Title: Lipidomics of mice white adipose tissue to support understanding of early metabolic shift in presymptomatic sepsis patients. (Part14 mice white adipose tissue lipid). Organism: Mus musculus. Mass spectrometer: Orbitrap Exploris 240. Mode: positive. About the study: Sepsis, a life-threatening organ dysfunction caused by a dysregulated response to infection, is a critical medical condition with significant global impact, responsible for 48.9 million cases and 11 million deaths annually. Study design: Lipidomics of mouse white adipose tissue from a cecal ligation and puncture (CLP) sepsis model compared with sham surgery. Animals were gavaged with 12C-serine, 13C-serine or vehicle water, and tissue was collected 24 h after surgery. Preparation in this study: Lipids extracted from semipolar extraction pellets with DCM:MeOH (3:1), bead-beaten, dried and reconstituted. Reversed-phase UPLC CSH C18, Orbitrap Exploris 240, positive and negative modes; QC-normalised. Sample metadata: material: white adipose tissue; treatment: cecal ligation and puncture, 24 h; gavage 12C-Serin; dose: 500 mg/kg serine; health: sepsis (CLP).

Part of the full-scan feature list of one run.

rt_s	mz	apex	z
45	282.905	3.8e5	-
46	514.297	1.9e6	-
46	219.712	8.8e5	-
46	441.208	8.2e5	-
46	735.357	7.2e5	-
46	500.301	7.0e5	-
46	309.243	5.7e5	-
46	483.249	5.7e5	-
46	316.212	5.1e5	-
46	486.266	5.6e5	-
46	516.296	4.9e5	-
47	225.043	4.8e5	-
47	499.305	3.4e5	-
48	228.269	1.5e6	1
48	996.600	3.4e5	-
48	272.258	2.5e5	-
48	240.080	2.0e5	-
49	429.227	2.3e5	-
49	350.893	2.1e5	-
49	596.223	2.0e5	-
50	390.219	8.9e5	-
50	355.070	7.1e5	1
50	238.112	4.6e5	-
50	301.285	3.1e5	-
50	344.228	1.7e5	-
50	214.253	5.3e5	1
50	288.290	4.8e5	-
52	253.180	2.9e5	-
52	288.253	2.5e5	-
52	329.154	2.4e5	-
52	209.096	2.3e5	-
52	245.111	2.1e6	1
52	344.279	4.7e5	-
52	452.321	2.0e5	-
53	470.290	1.5e6	1
53	304.300	4.5e5	1
53	567.364	3.9e5	1
53	230.248	3.7e5	-
53	414.227	3.5e5	-
54	297.082	1.2e6	-
54	225.043	6.2e5	-
54	337.075	4.4e5	1
54	224.062	3.6e5	1
54	225.060	3.5e5	-
54	430.259	2.8e5	1
54	298.082	2.7e5	-
54	530.348	1.9e5	1
54	399.045	1.9e5	-
54	309.204	1.8e5	-
54	227.022	1.7e5	-
54	353.049	1.7e5	-
54	266.150	8.0e5	-
54	210.087	6.5e5	-
54	506.267	6.2e5	1
54	433.178	5.2e5	1
54	251.128	2.5e5	-
54	704.516	2.3e5	1
54	458.290	1.8e5	-
55	660.489	2.9e5	1
55	616.463	3.6e5	1
55	381.253	1.7e5	-
56	572.437	4.5e5	1
59	360.274	5.5e5	1
59	388.306	4.1e5	1
59	302.305	2.5e5	-
60	718.531	2.3e5	1
61	309.242	1.2e6	1
61	344.279	3.9e5	1
61	365.209	3.2e5	1
61	400.342	2.5e5	1
61	325.237	1.5e6	1
61	372.311	1.1e6	1
61	349.235	1.0e6	1
61	850.543	3.4e5	1
61	329.269	3.2e5	-
61	674.505	3.0e5	1
61	293.247	3.0e5	1
61	386.327	2.9e5	1
61	227.164	2.7e5	-
62	293.211	1.9e6	1
62	311.258	9.0e5	1
62	347.219	8.9e5	1
62	279.232	7.2e5	1
62	351.251	7.1e5	1
62	307.227	6.9e5	-
62	528.411	4.6e5	1
62	363.193	2.7e5	-
62	384.311	1.9e5	-
63	370.295	7.5e5	1
63	265.216	7.2e5	1
63	568.340	4.4e5	1
63	630.479	3.8e5	1
63	374.327	3.8e5	-
63	305.209	3.0e5	-
63	355.284	7.2e5	-
63	484.384	6.0e5	1
63	544.340	5.9e5	1
63	418.353	5.6e5	1
63	432.368	5.1e5	-
63	586.453	4.0e5	1
63	446.384	1.9e5	1
64	440.358	9.7e5	1
64	228.268	1.9e5	-
64	283.227	1.8e5	-
65	225.061	1.5e6	-
65	542.426	4.3e5	1
65	207.033	3.8e5	-
65	283.048	3.6e5	-
65	322.078	2.7e5	1
65	227.040	2.5e5	-
65	203.086	2.2e5	-
65	341.109	2.1e5	-
65	549.045	1.9e5	-
65	229.002	1.9e5	-
65	224.062	2.0e6	1
65	355.070	1.5e6	1
65	396.332	9.2e5	1
65	277.216	8.3e5	1
65	227.022	7.2e5	-
65	248.059	6.7e5	-
65	295.227	5.7e5	1
65	282.050	5.2e5	-
65	498.400	5.1e5	1
65	226.042	3.3e5	-
65	379.306	3.0e5	-
65	420.154	2.9e5	1
65	448.185	2.6e5	-
65	406.138	2.5e5	-
65	250.038	2.0e5	-
65	283.031	1.9e5	-
66	233.190	5.5e5	1
66	502.293	2.4e5	-
66	766.531	1.9e5	1
67	335.279	9.2e5	-
67	352.306	3.7e5	1
67	620.359	2.1e5	-
67	408.368	1.7e5	1
67	332.331	4.5e5	1
67	454.374	3.8e5	1
67	251.143	2.8e5	1
67	722.505	1.8e5	-
68	424.342	6.9e5	1
68	678.479	2.4e5	1
68	478.293	1.8e5	1
69	291.232	2.0e6	1
69	291.253	6.0e5	1
69	331.224	3.5e5	1
69	410.348	3.1e5	1
69	307.227	1.4e6	1
69	323.222	5.0e5	1
69	279.232	3.2e5	1
69	281.211	2.7e5	1
69	634.453	2.7e5	1
69	219.174	2.2e5	-
69	396.311	2.0e5	1
69	297.242	1.9e5	-
70	283.227	7.5e5	1
70	251.200	4.0e5	1
70	275.201	2.7e5	1
70	235.206	2.6e5	-
70	305.209	2.4e5	-
70	349.295	2.4e5	1
70	267.232	2.1e5	-
70	482.324	2.1e5	-
71	418.353	5.8e5	-
71	590.427	2.7e5	1
71	395.277	2.4e5	1
71	373.295	2.0e5	1
72	546.400	3.2e5	1
73	398.326	5.1e5	-
73	325.237	3.6e5	1
73	347.219	3.5e5	-
73	342.264	2.3e5	-
74	502.374	4.3e5	1
74	326.378	1.8e5	1
75	458.348	6.2e5	1
75	776.573	2.0e5	1
77	414.321	8.9e5	1
77	397.295	4.1e5	1
77	470.385	3.2e5	1
77	732.547	2.9e5	1
78	284.331	5.6e5	1
78	442.353	2.0e5	1
79	330.337	1.9e6	1
79	417.336	8.7e5	1
79	688.521	4.3e5	1
79	333.240	2.1e6	1
79	370.295	1.6e6	1
79	227.128	5.2e5	1
79	349.214	4.1e5	1
79	353.269	2.3e5	-
79	548.386	2.0e5	1
80	261.221	7.4e5	1
80	644.494	4.9e5	1
80	243.211	3.9e5	1
80	298.347	3.1e5	-
81	400.342	1.1e6	1
81	377.230	2.1e5	1
81	692.583	2.1e5	1
81	600.468	6.1e5	1
81	303.232	1.9e5	-
82	302.305	2.2e5	-
82	335.258	1.7e5	-
83	285.242	1.0e6	1
83	271.227	6.7e5	-
83	259.206	4.8e5	1
83	317.247	4.0e5	1
83	251.201	2.9e5	-
83	326.269	2.5e5	1
83	241.195	2.2e5	-
83	330.300	2.0e5	-
83	311.258	2.2e6	1
83	354.300	2.0e6	1
83	382.332	1.8e6	1
83	368.316	9.3e5	1
83	347.198	8.1e5	1
83	556.442	7.7e5	1
83	253.216	2.5e5	-
83	313.274	2.4e5	-
83	328.285	2.2e5	-
83	203.128	1.9e5	-
83	337.274	1.7e5	-
84	449.079	4.7e5	1
84	269.248	3.3e5	-
84	431.068	3.3e5	-
84	526.431	2.7e5	-
84	251.047	1.9e5	-
85	426.358	1.0e6	1
85	270.315	9.6e5	-
85	219.174	6.7e5	-
85	402.358	5.0e5	-
85	237.221	1.7e5	-
85	528.392	1.5e6	-
85	512.415	8.8e5	1
85	454.293	3.2e5	-
85	629.195	2.4e5	-
85	551.382	2.3e5	-
85	382.317	1.9e5	-
85	524.164	1.7e5	-
86	429.089	1.9e6	1
86	522.355	1.2e6	1
86	227.022	1.2e6	-
86	207.033	7.1e5	-
86	449.114	7.0e5	-
86	375.095	6.6e5	-
86	227.040	5.5e5	-
86	283.048	5.3e5	-
86	283.030	4.7e5	-
86	250.038	4.6e5	-
86	241.074	4.3e5	-
86	462.147	4.1e5	-
86	623.064	3.8e5	-
86	283.175	2.3e5	-
86	232.928	2.1e5	-
86	494.173	2.0e6	1
86	248.059	1.2e6	-
86	282.050	1.0e6	-
86	203.086	7.5e5	-
86	322.077	6.1e5	-
86	226.042	6.0e5	-
86	341.109	5.1e5	-
86	552.196	4.4e5	-
86	570.458	3.7e5	-
86	516.042	3.3e5	-
86	229.001	2.7e5	-
86	805.491	1.7e5	-
87	256.300	2.3e6	1
87	531.274	1.8e6	1
87	224.128	9.9e5	-
87	468.389	9.8e5	1
87	548.301	7.4e5	-
87	576.332	3.9e5	-
88	438.379	3.7e5	-
88	636.424	3.4e5	1
88	253.216	4.3e5	-
88	235.206	2.9e5	-
88	384.311	1.9e5	-
89	424.363	6.8e5	1
89	313.274	5.1e5	-
90	487.352	1.0e6	1
90	295.263	2.1e6	1
90	263.237	1.4e6	1
90	335.256	1.0e6	1
90	245.226	4.4e5	1
90	480.309	3.5e5	-
91	482.405	3.8e5	-
92	333.240	1.6e6	1
92	356.316	1.3e6	1
92	523.097	8.0e5	1
92	540.124	5.3e5	1
92	363.310	4.5e5	1
92	370.332	4.3e5	1
92	349.214	4.0e5	1
92	431.068	3.7e5	1
92	324.290	3.5e5	1
92	387.205	3.3e5	1
92	380.337	3.2e5	1
92	505.086	2.8e5	1
92	384.347	2.7e5	-
92	328.285	2.7e5	1
92	261.221	2.6e5	-
92	686.574	2.5e5	1
92	352.321	2.3e5	-
92	425.266	6.3e5	1
92	420.311	5.3e5	1
92	441.240	4.1e5	1
92	403.284	3.3e5	1
92	712.590	2.0e5	1
92	237.127	1.7e5	-
92	568.155	1.7e5	1
93	388.254	1.7e5	-
94	412.379	7.1e5	1
94	319.284	4.2e5	1
94	327.253	3.1e5	1
94	295.227	2.1e5	1
94	356.070	2.6e5	-
95	373.081	1.9e5	1
96	710.395	1.4e6	1
96	682.363	7.6e5	1
96	637.305	7.1e5	1
96	696.379	2.7e5	1
97	413.221	2.4e5	1
97	738.605	2.1e5	1
100	305.247	3.4e5	1
101	439.237	1.7e6	1
101	755.503	1.2e6	1
101	738.533	1.2e6	-
101	733.578	1.0e6	-
101	481.314	5.6e5	1
101	337.274	4.9e5	-
101	793.514	4.9e5	1
101	408.196	3.5e5	1
101	441.321	3.2e5	1
101	504.389	2.8e5	1
101	371.240	2.4e5	-
101	381.300	2.4e5	-
101	569.195	2.4e5	1
101	378.270	2.2e5	-
101	425.248	2.2e5	-
101	532.421	2.1e5	1
101	538.153	2.1e5	-
101	762.473	2.0e5	1
101	476.358	1.8e5	-
101	491.199	1.8e5	1
101	423.259	1.7e5	1
102	293.247	6.2e5	1
102	219.174	2.7e5	-
103	354.337	1.8e5	1
104	523.097	3.0e5	1
104	505.087	3.4e5	1
104	540.124	2.6e5	1
106	762.606	2.0e6	1
106	755.503	1.6e6	1
106	738.533	1.4e6	-
106	263.237	1.3e6	1
106	733.578	1.2e6	-
106	793.514	7.6e5	1
106	337.274	5.8e5	1
106	776.624	5.0e5	1
106	393.241	4.8e5	1
106	761.612	4.3e5	-
106	507.226	4.2e5	-
106	245.226	4.0e5	1
106	775.596	3.8e5	-
106	754.507	3.6e5	-
106	523.187	3.1e5	1
106	752.587	2.0e5	-
106	591.177	1.9e5	-
106	539.162	1.7e5	-
106	355.284	1.4e6	1
106	372.311	6.0e5	1
106	789.640	5.4e5	-
108	760.581	1.8e5	-
108	464.410	3.2e5	1
110	716.552	2.0e5	-
112	300.290	9.8e5	1
112	521.118	3.0e5	1
112	755.503	3.2e5	1
112	349.271	2.9e5	-
112	739.530	2.9e5	-
112	325.274	2.6e5	-
112	322.272	2.1e5	-
113	317.179	7.6e5	1
113	392.201	7.3e5	1
113	371.240	6.0e5	1
113	447.137	5.9e5	1
113	679.356	5.5e5	1
113	385.166	4.9e5	1
113	332.143	4.9e5	-
113	377.266	4.7e5	-
113	210.110	4.3e5	-
113	978.562	4.0e5	1
113	335.152	4.0e5	1
113	214.918	3.9e5	-
113	963.684	3.8e5	1
113	300.145	3.5e5	-
113	760.395	3.2e5	-
113	236.168	3.1e5	-
113	672.526	3.0e5	1
113	747.344	2.8e5	1
